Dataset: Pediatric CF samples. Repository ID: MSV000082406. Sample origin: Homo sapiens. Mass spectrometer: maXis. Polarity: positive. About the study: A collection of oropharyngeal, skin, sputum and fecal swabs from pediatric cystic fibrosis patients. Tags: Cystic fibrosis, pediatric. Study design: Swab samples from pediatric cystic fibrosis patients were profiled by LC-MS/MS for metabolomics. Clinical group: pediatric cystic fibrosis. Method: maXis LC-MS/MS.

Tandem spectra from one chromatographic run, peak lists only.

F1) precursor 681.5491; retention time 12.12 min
681.557:29 679.541:9 398.276:6 397.270:20 366.137:24 365.134:100 338.110:10 337.106:49 283.263:5

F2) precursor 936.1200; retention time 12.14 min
936.114:59 934.141:61 933.641:81 933.142:100 932.715:15 931.660:12 758.008:7 645.770:8 558.423:14 513.395:21 496.322:8 415.815:7 331.204:8 285.274:7 283.265:37 205.134:7 149.097:7 115.075:13

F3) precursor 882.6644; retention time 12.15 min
882.658:100 880.660:34 880.261:20 879.741:10 879.662:20 671.464:11 541.409:9 526.334:11 467.345:8 437.249:9 389.243:10 365.137:8 345.209:8 311.289:18 278.215:8 233.170:10 195.139:9 95.090:9

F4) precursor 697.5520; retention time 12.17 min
697.557:100 695.589:19 695.546:18 632.549:7 415.254:7 413.264:6 411.242:6 387.220:8 386.237:8 385.242:7 385.203:8 359.237:5 321.258:6 309.280:6 284.256:6 256.233:10 233.151:5 181.125:6

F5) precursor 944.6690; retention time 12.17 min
944.674:100 942.767:19 942.671:48 941.702:38 941.649:15 940.686:20 939.674:17 601.471:20 557.419:32 514.386:16 513.382:35 396.370:15 365.146:22 310.280:38 309.276:65 283.265:23 226.959:16 195.119:14

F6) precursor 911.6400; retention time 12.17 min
909.676:12 908.635:13 733.564:10 559.340:10 558.432:10 557.415:16 514.400:20 329.230:10 293.137:26 284.267:22 283.263:100 273.135:11 261.148:10 249.110:16 177.113:13 149.098:21 133.085:13 88.913:10

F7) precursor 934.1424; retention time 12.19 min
934.152:74 932.175:21 931.677:68 931.155:100 930.664:32 929.709:24 916.684:13 558.437:13 557.424:45 514.389:13 513.394:44 348.760:12 337.108:16 329.730:12 308.697:12 284.261:30 283.261:91 216.920:20

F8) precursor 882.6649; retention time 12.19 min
882.669:100 880.725:17 880.648:26 879.668:20 879.608:13 878.583:8 815.595:8 599.428:9 577.483:8 409.255:9 314.738:8 311.298:24 286.217:8 249.105:10 226.952:9 151.114:11 115.075:10 99.083:8

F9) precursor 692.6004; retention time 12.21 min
690.532:6 690.488:5 689.522:13 689.481:6 668.457:9 668.112:7 667.791:25 667.453:11 437.382:5 404.247:8 337.102:7 299.265:5 297.284:6 283.263:13 257.233:5 256.233:26 255.232:100 133.086:7

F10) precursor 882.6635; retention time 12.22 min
882.665:100 880.675:21 880.606:20 879.739:10 879.647:22 679.463:21 571.463:12 562.363:11 527.369:13 496.343:18 403.276:11 342.723:10 327.218:12 311.292:47 309.305:11 267.224:12 215.148:10 175.114:11

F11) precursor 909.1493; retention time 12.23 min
909.154:96 907.620:27 906.747:25 906.622:25 905.741:23 905.677:16 777.595:17 573.413:16 557.414:22 513.396:17 436.809:16 337.100:19 293.138:18 284.262:15 283.260:100 249.105:15 226.950:31 143.110:14

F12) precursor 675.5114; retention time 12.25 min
675.513:30 673.499:17 672.542:8 672.440:4 389.220:4 388.251:8 387.256:10 366.140:7 365.136:100 337.104:39 283.262:7
